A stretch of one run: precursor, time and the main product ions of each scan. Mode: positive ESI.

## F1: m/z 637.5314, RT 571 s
+++ (above 50% of base peak) | 635.5321 635.5024
++ (15-50%) | 635.4571 635.4034 634.6067 634.5080 617.5239 601.5018 600.4591 354.2618 339.2965 337.0872 325.1982 297.2316 280.2296 279.2172 273.1284 95.0524

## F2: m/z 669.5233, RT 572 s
+++ (above 50% of base peak) | 669.5264
++ (15-50%) | 667.5481
+ (below 15%) | 651.5032 645.0065 441.3197 413.3706 387.2135 383.3532 365.1169 327.2005 325.1938 297.1772 257.2135 216.0054 210.0426 193.1018 167.0944 109.1045

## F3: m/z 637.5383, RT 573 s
+++ (above 50% of base peak) | 637.5372
++ (15-50%) | 635.5071
+ (below 15%) | 635.4288 634.5475 634.5045 634.4547 617.5074 599.5232 599.4633 463.4059 399.1877 339.2831 337.1086 321.1551 297.2259 280.2412 279.2265 223.1708

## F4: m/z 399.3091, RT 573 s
+++ (above 50% of base peak) | 397.3122 149.0564 145.1033 141.1679 111.1104 97.1026
++ (15-50%) | 397.3756 397.2756 380.2455 337.0930 291.1832 275.2751 187.1469 175.1484 163.1424

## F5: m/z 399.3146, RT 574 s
+++ (above 50% of base peak) | 397.4151 397.3844 397.2610 315.3049 271.2341 269.2252 268.0608 213.1578 213.1283 201.1690 193.1496 177.1308 167.1777 161.1264 149.1360 119.0833
++ (15-50%) | 297.0877 279.1080

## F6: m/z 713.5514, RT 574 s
+++ (above 50% of base peak) | 713.5611
++ (15-50%) | 711.5546
+ (below 15%) | 711.1911 697.5422 679.4525 621.3978 563.3618 486.3615 371.2683 366.2416 363.2275 331.2537 310.2756 255.1970 219.0187 133.0846 117.0881 108.0750

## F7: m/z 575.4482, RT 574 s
+++ (above 50% of base peak) | 573.4427 559.4630 338.1091 337.1101 319.2253 261.1467 157.1008
++ (15-50%) | 559.5308 412.3558 365.1229 347.3338 333.2836 319.1745 315.1772 274.1977 239.0885 227.1917 137.1328

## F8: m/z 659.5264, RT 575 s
+++ (above 50% of base peak) | 659.5204
++ (15-50%) | 657.4904 283.2591
+ (below 15%) | 656.4542 641.5117 535.4636 495.2700 490.2362 469.3763 377.2854 345.1913 333.2042 319.2272 310.2918 284.2685 227.1404 177.1182 111.0671

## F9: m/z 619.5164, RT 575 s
+++ (above 50% of base peak) | 617.4866 602.5353 227.1982
++ (15-50%) | 617.4279 601.5078 527.4865 455.9602 389.2343 345.2610 339.2127 307.1616 293.2011 293.1645 285.2579 284.2657 283.2633 127.1088 95.0854

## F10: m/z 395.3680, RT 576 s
+++ (above 50% of base peak) | 393.2140 297.2342 247.2242 233.2138 163.1347 159.1158 139.1422 133.0884 121.1017
++ (15-50%) | 393.3002 338.0952 337.0825 315.2707 311.1658 187.1465

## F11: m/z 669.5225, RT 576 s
+++ (above 50% of base peak) | 669.5309 667.5569
++ (15-50%) | 666.5089 365.1432
+ (below 15%) | 533.3570 441.3098 441.2773 403.2414 373.2934 363.2596 325.1780 257.1618 237.2209 219.2053 189.1720 189.1137 113.0632 95.0738

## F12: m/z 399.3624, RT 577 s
+++ (above 50% of base peak) | 397.2910 315.1466 306.8740 241.2021 163.0860 89.0586
++ (15-50%) | 397.3244 396.3809 370.2018 314.2925 303.2884 301.2969 213.1730 189.1660 163.1101 135.0804 97.0965 92.0583

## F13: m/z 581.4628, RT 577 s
+++ (above 50% of base peak) | 579.4808 411.3594 411.3206
++ (15-50%) | 579.5186 563.5341 562.5137 544.5084 413.3803 411.2889 395.3553 353.2764 328.2374 281.2508 267.1545 262.2402 178.1206 125.0967 123.0885

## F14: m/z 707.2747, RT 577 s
+++ (above 50% of base peak) | 366.1379 365.1326
+ (below 15%) | 705.4785 559.4153 421.3621 410.3117 366.0638 337.1000 314.2989 305.1527 289.1905 283.2671 280.1516 276.2303 275.2386 255.1753 167.1128 99.1172

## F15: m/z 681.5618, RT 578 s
+++ (above 50% of base peak) | 681.5634 365.1361
++ (15-50%) | 337.1024
+ (below 15%) | 679.5292 679.4823 678.4771 537.3280 447.1048 434.3377 413.2996 369.3220 366.1338 365.0564 339.1012 338.1153 284.2694 271.1598 257.2415

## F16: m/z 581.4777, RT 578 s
+++ (above 50% of base peak) | 581.4701
++ (15-50%) | 562.5157 544.5174 262.2470 262.2342
+ (below 15%) | 579.4566 578.3839 537.3237 378.3145 281.2709 280.2564 267.1539 245.2389 229.1823 218.9913 189.1631 163.1366 159.1205

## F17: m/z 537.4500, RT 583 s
+++ (above 50% of base peak) | 537.4496
+ (below 15%) | 535.4449 517.3889 489.7989 363.8107 337.0612 336.7912 282.2656 281.2736 236.1096 207.1281 162.8044 137.0526 127.1200

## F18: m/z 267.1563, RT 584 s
+++ (above 50% of base peak) | 265.1469 251.2354 155.1024
++ (15-50%) | 251.1224 233.1545 197.9621

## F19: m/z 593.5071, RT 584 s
+++ (above 50% of base peak) | 593.5118
+ (below 15%) | 591.4987 591.4713 591.4399 577.4240 576.5272 393.3563 311.2634 252.2320 251.1762 233.1442 230.1581 205.1219 169.1115 152.1210 127.1088 127.0721 104.0753

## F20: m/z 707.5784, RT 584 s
+++ (above 50% of base peak) | 707.5765 365.1348
++ (15-50%) | 366.1401 189.1277
+ (below 15%) | 704.5781 672.4718 485.3564 427.2207 423.3551 397.3570 338.1266 328.0426 310.2683 284.2721 270.2533 251.1383 207.1043 173.0957

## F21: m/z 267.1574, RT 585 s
+++ (above 50% of base peak) | 267.1553
+ (below 15%) | 265.2493 249.1487 178.0686 173.0777 127.1094

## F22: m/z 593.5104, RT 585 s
+++ (above 50% of base peak) | 593.5089
+ (below 15%) | 591.5488 591.4778 399.3100 376.2731 365.1344 321.1917 313.2763 281.1118 278.1632 261.1475 253.2748 253.0961 241.1882 218.1972 190.1857 167.1039 135.1035

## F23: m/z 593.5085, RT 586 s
+++ (above 50% of base peak) | 593.5066
++ (15-50%) | 591.5037
+ (below 15%) | 591.4606 591.2949 577.1525 575.4995 535.4482 400.2836 386.3040 365.1151 337.1063 308.2193 251.1209 207.1497 201.1041 189.1492 177.1655 177.1214

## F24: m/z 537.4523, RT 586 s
+++ (above 50% of base peak) | 537.4446
+ (below 15%) | 535.4901 535.3047 522.3602 508.8315 461.0256 375.3101 337.0919 283.2462 281.2842 233.0890 222.8762 209.1545 193.1115 191.1980 151.1041 97.1018 97.0650

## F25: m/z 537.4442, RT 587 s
+++ (above 50% of base peak) | 537.4437
+ (below 15%) | 535.1241 532.2119 489.8149 489.7795 438.4100 421.2392 408.3751 365.1096 337.1201 307.1836 301.2217 292.8712 282.2746 262.8062 239.0257 155.0934 93.0675

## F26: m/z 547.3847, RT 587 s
+++ (above 50% of base peak) | 305.1352 193.0099
++ (15-50%) | 323.1424 306.1485
+ (below 15%) | 435.2434 346.1724 346.1108 337.0836 324.1523 324.0928 305.0337 262.2475 248.2101 211.0305 194.0033 182.0856 113.1271 113.1034

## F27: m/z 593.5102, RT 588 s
+++ (above 50% of base peak) | 593.5125
+ (below 15%) | 591.4866 591.4302 591.0247 571.1105 558.1957 553.3883 533.4436 439.8347 353.1742 323.1926 310.2930 281.1676 244.0558 217.1733 203.1795 173.1572 107.0886

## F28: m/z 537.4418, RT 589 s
+++ (above 50% of base peak) | 537.4467
+ (below 15%) | 535.9368 535.5295 507.3679 369.0756 343.3009 318.0440 316.8845 315.2961 311.2152 265.1882 261.1808 217.1953 109.0967

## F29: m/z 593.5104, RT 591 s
+++ (above 50% of base peak) | 593.5088
+ (below 15%) | 591.4889 591.4528 591.3673 546.8655 505.1850 414.2967 411.3234 405.3409 393.3571 366.1328 353.2413 338.2742 337.1201 267.1184 254.1807 251.1333 237.1514

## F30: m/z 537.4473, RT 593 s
+++ (above 50% of base peak) | 537.4401
++ (15-50%) | 264.2732
+ (below 15%) | 535.3630 534.4888 522.5081 521.3858 520.5370 508.8571 507.8092 496.8730 493.8116 466.3246 389.0395 363.7815 317.2530 281.2616 129.9901 123.1176

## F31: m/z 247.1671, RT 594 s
+++ (above 50% of base peak) | 124.0884
++ (15-50%) | 125.0928
+ (below 15%) | 229.1265 206.1385 125.0756

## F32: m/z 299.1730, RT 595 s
+++ (above 50% of base peak) | 283.1647 280.2299 272.1038 252.8819 252.8581 246.1095 184.8912
++ (15-50%) | 279.2325 231.1181 123.8777

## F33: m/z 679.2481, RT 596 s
+++ (above 50% of base peak) | 365.1360 337.1033
++ (15-50%) | 366.1343
+ (below 15%) | 677.5381 589.8960 549.3102 540.8903 472.9070 472.8570 404.9100 366.0685 365.0589 362.9334 338.1086 309.1284 226.9526 200.9475 158.9308

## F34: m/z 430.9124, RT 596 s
+++ (above 50% of base peak) | 226.9506
++ (15-50%) | 309.0913
+ (below 15%) | 429.3727 428.3006 365.1253 365.0672 309.0197 296.8653 293.0563 272.1697 269.0705 267.9720 241.2217 237.2189 227.9200 193.1615 158.9605 158.9442

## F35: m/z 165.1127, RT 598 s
+++ (above 50% of base peak) | 165.1159 162.0058 143.9985
++ (15-50%) | 156.9699 155.9771 138.9592 125.9854 124.0697 120.9855 114.9636 86.9610 84.9602
+ (below 15%) | 143.9590 142.9707 102.9706

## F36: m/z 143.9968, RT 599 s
+++ (above 50% of base peak) | 121.9609 117.9764 116.9721 103.9581
++ (15-50%) | 143.9995 132.9710 131.9775 122.0059 121.9379 120.9781 118.9703 116.9486 105.0329 102.9728 97.9691 90.9481 84.9567
+ (below 15%) | 133.9702

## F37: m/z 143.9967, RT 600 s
+++ (above 50% of base peak) | 121.9670 84.9669
++ (15-50%) | 134.0002 132.9673 132.9403 126.9647 123.9645 122.0213 121.9412 117.9768 116.9690 114.9501 104.0015 103.9663
+ (below 15%) | 133.9821 133.9202 122.1021

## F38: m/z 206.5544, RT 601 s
+++ (above 50% of base peak) | 162.0052 125.9828 105.0318
++ (15-50%) | 204.9716 198.9445 185.0040 177.9651 165.0980 143.9940 143.9757 84.9569
+ (below 15%) | 197.0063 106.0392 105.0066

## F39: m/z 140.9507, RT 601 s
+++ (above 50% of base peak) | 140.9488 131.9755
++ (15-50%) | 113.9595 97.9687 90.9451
+ (below 15%) | 130.9760 125.0033 124.9551 118.9665 108.9579 108.9200 104.9474 100.9302 99.9772 98.9515 89.9289

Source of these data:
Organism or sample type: Homo sapiens
Mass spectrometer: maXis
Treatment: decomposition of donor body outdoors
Extract: 80% methanol
Clinical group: deceased
Method: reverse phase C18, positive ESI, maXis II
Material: skin swab
Title: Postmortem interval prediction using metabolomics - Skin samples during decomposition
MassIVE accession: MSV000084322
